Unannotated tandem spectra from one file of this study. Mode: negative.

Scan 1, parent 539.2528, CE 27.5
71.0126 = 7.2
78.9845 = 6.1
79.9560 = 9.6
80.9639 = 61.2
85.0282 = 2.8
87.0074 = 3.5
94.9796 = 16.3
106.9797 = 3.1
122.9746 = 2.8
125.0234 = 2.9
134.9748 = 4.8
148.9903 = 5.9
152.9854 = 4.7
164.9853 = 11.3
225.0069 = 14.8
299.0436 = 3.2
539.2529 = 100.0

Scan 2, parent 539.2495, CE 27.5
59.0125 = 7.4
71.0125 = 4.0
101.0232 = 4.2
121.0284 = 8.5
253.0926 = 15.0
275.1651 = 7.0
303.1600 = 100.0
304.1634 = 11.4

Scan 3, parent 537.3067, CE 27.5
59.0125 = 100.0
171.1016 = 9.2
249.1490 = 4.9
459.2733 = 8.9
477.2859 = 12.4

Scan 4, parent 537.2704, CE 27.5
59.0125 = 100.0
61.9870 = 8.7
315.1968 = 6.4
477.2504 = 8.7

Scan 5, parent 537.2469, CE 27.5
59.0124 = 6.5
61.9870 = 4.0
78.9578 = 37.2
96.9684 = 2.9
113.0961 = 2.4
139.0755 = 3.7
152.9949 = 49.1
165.1277 = 2.9
171.0055 = 5.8
181.1227 = 4.4
193.1226 = 2.1
195.1380 = 2.3
211.1331 = 4.1
227.0322 = 4.8
245.0433 = 2.6
247.2062 = 4.4
291.1966 = 27.4
292.1986 = 2.8
309.2070 = 50.7
310.2098 = 4.2
445.1987 = 2.3
537.2468 = 100.0

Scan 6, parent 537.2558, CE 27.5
61.9870 = 73.4
78.9577 = 23.7
140.0108 = 5.2
152.9948 = 6.0
196.0377 = 9.4
255.2327 = 100.0
256.2359 = 13.2
452.2781 = 46.9
453.2828 = 7.8
537.2551 = 20.0

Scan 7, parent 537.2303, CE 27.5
61.9870 = 100.0
147.0441 = 5.0
159.0442 = 6.3
160.0520 = 11.7
161.0600 = 6.3
163.0390 = 4.2
175.0755 = 9.0
177.0550 = 5.3
266.0586 = 6.4
267.0659 = 11.4
269.0817 = 7.6
281.0817 = 14.5
282.0876 = 4.9
477.1915 = 39.1
478.1952 = 7.8
489.1918 = 57.8
490.1951 = 11.3
507.2009 = 4.3

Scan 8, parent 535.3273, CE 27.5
57.0333 = 4.3
59.0124 = 7.1
71.0490 = 4.1
80.9640 = 4.5
97.0281 = 7.0
99.0075 = 23.3
109.0646 = 4.4
125.0959 = 10.3
127.1118 = 4.6
163.1117 = 9.2
181.1226 = 30.0
199.1334 = 41.5
207.1019 = 51.4
225.1126 = 93.3
226.1161 = 4.1
243.1233 = 98.6
244.1264 = 5.5
291.1969 = 23.5
309.2068 = 42.5
310.2103 = 5.9
517.3165 = 5.4
535.3268 = 100.0

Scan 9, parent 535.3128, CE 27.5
59.0125 = 14.0
61.9870 = 31.7
70.0738 = 2.7
71.0125 = 8.2
73.0281 = 2.0
78.9576 = 2.1
85.0282 = 3.4
89.0234 = 3.3
101.0232 = 4.8
113.0230 = 2.2
152.9947 = 1.5
293.2494 = 3.4
309.2436 = 5.7
311.2586 = 8.5
327.2535 = 13.6
355.2486 = 4.2
373.2591 = 8.5
473.3124 = 2.9
489.3069 = 6.0
490.3089 = 1.4
517.3020 = 1.6
535.3119 = 100.0

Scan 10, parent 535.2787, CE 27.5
55.0176 = 7.1
57.0332 = 6.9
59.0125 = 49.7
71.0126 = 100.0
72.9918 = 5.0
73.0282 = 27.1
74.0235 = 4.9
83.0126 = 15.9
85.0283 = 47.6
87.0074 = 5.9
89.0231 = 22.4
95.0127 = 7.7
99.0077 = 12.2
101.0233 = 70.0
113.0233 = 45.1
119.0340 = 9.9
125.0234 = 5.6
128.0342 = 11.5
143.0338 = 6.6
143.0451 = 13.3
159.0290 = 7.0
161.0447 = 44.9
272.0871 = 4.6
306.0769 = 18.0
307.0792 = 18.6
373.1271 = 4.3
373.2229 = 35.5
535.2759 = 87.1

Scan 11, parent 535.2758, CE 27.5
55.0176 = 5.6
57.0332 = 5.9
59.0125 = 38.4
71.0125 = 100.0
73.0282 = 29.8
83.0126 = 14.4
85.0282 = 46.1
87.0075 = 4.6
89.0232 = 26.5
95.0126 = 8.0
99.0076 = 14.1
101.0232 = 71.1
113.0233 = 44.1
119.0339 = 11.8
143.0341 = 5.0
159.0289 = 10.3
161.0446 = 36.8
179.0552 = 4.7
373.2230 = 26.1
535.2758 = 93.1

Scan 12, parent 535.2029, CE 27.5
59.0125 = 19.1
71.0125 = 13.3
73.0281 = 4.1
85.0282 = 4.5
89.0230 = 7.6
101.0232 = 11.5
113.0235 = 4.1
117.9718 = 5.4
135.9829 = 5.0
161.0451 = 4.5
183.1383 = 33.4
211.1333 = 83.8
212.1369 = 6.3
253.0921 = 5.5
255.1235 = 4.5
373.1308 = 6.1
491.2132 = 100.0
492.2170 = 12.7

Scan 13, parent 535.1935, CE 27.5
59.0125 = 46.0
71.0126 = 31.3
85.0283 = 8.1
89.0232 = 35.0
101.0233 = 19.9
108.0443 = 4.3
113.0234 = 12.4
119.0340 = 12.7
128.0343 = 10.6
132.0446 = 36.0
134.0602 = 24.7
143.0452 = 13.4
176.0346 = 8.2
190.0496 = 5.9
251.1180 = 5.0
272.0889 = 4.0
279.1138 = 17.6
306.0768 = 16.6
307.0794 = 16.0
308.0731 = 4.0
323.1034 = 9.5
435.1766 = 4.9
459.1778 = 18.0
503.1674 = 100.0
504.1710 = 15.0
517.1832 = 7.6
535.1960 = 8.8

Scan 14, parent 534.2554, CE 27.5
61.9870 = 100.0

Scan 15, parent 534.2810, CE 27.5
78.9577 = 30.9
140.0107 = 6.0
152.9947 = 6.0
196.0371 = 11.8
196.8944 = 8.4
197.8944 = 5.3
255.2326 = 100.0
256.2357 = 9.4
452.2781 = 55.0
453.2830 = 6.1

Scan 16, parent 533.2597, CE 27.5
54.9587 = 14.2
59.0124 = 58.8
61.0617 = 12.1
61.9870 = 31.2
71.0125 = 15.5
75.9516 = 13.6
191.0558 = 23.6
195.0658 = 12.4
447.2585 = 36.1
489.2708 = 100.0
490.2758 = 23.0

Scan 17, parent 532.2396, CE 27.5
61.9870 = 100.0
447.1344 = 7.6

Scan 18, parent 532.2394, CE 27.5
61.9870 = 100.0
78.9578 = 4.1
112.9869 = 13.6
154.9976 = 6.6
196.8941 = 7.4

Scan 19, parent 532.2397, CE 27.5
61.9870 = 100.0

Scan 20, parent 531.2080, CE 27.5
59.0125 = 100.0
71.0125 = 27.2
73.0282 = 10.1
85.0281 = 9.4
89.0231 = 13.1
101.0232 = 12.7
113.0232 = 8.5
161.0442 = 6.8
223.0631 = 5.3
237.0767 = 5.1
251.1131 = 20.8
267.0533 = 8.0
369.2265 = 5.0
381.1189 = 22.2

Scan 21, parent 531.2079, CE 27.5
59.0125 = 100.0
61.9870 = 5.3
71.0125 = 29.0
73.0281 = 10.3
82.9597 = 7.4
83.0126 = 4.5
85.0282 = 14.1
89.0231 = 4.7
89.0595 = 4.7
101.0232 = 19.7
113.0232 = 10.8
121.0282 = 6.5
161.0446 = 14.3
237.0775 = 5.9
251.1132 = 53.6
291.0884 = 5.3
369.0244 = 5.9
381.1182 = 12.8
399.1295 = 30.0
445.0787 = 4.0

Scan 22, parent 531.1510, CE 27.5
59.0125 = 40.4
61.9869 = 5.1
71.0125 = 16.9
73.0282 = 9.6
85.0283 = 7.2
87.0073 = 3.0
89.0232 = 7.3
101.0232 = 9.2
108.0206 = 17.6
113.0235 = 5.7
116.0496 = 9.5
119.0489 = 3.5
267.0661 = 3.2
279.0660 = 3.4
281.0819 = 17.5
295.0613 = 4.9
309.0769 = 9.0
312.0636 = 3.3
321.0768 = 3.2
337.0717 = 30.0
338.0745 = 4.1
349.0704 = 4.7
367.0817 = 21.6
368.0844 = 3.5
369.2282 = 5.8
441.1184 = 13.4
471.1300 = 9.2
531.1507 = 100.0

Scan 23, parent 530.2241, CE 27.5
61.9870 = 100.0

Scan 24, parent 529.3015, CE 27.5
59.0125 = 14.1
71.0125 = 14.9
72.9919 = 7.3
75.0074 = 19.2
85.0282 = 20.7
87.0075 = 6.0
89.0231 = 3.7
95.0126 = 5.0
99.0075 = 10.8
113.0233 = 29.1
175.0242 = 4.6
249.0611 = 18.7
279.2328 = 88.9
280.2360 = 9.9
511.2880 = 4.2
529.3017 = 100.0

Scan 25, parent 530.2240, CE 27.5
61.9870 = 100.0

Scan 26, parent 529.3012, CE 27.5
59.0124 = 11.4
71.0125 = 8.4
89.0231 = 8.8
101.0232 = 9.1
113.0233 = 4.5
161.0445 = 5.5
195.1382 = 9.5
223.1333 = 6.3
253.0924 = 40.4
275.2014 = 5.1
293.2119 = 100.0
294.2152 = 10.1

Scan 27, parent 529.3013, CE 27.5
59.0125 = 100.0
71.0125 = 8.7
101.0231 = 5.3
161.0445 = 5.1
211.1331 = 6.6
253.0932 = 4.8
293.2121 = 26.3

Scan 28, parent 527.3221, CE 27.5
59.0125 = 100.0
277.2169 = 4.0

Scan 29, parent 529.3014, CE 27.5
59.0125 = 11.9
71.0125 = 7.1
89.0231 = 7.9
101.0232 = 8.3
113.0233 = 4.4
195.1385 = 9.4
223.1333 = 6.0
253.0925 = 36.6
275.2010 = 5.6
293.2121 = 100.0
294.2155 = 9.7

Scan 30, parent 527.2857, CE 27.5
59.0125 = 8.0
71.0125 = 5.5
101.0232 = 5.0
111.0804 = 4.9
253.0924 = 19.8
263.2014 = 4.1
273.1860 = 5.9
291.1964 = 100.0
292.2000 = 11.3
527.2852 = 5.7

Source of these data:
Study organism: Passiflora edulis
Instrument: Q Exactive
Title: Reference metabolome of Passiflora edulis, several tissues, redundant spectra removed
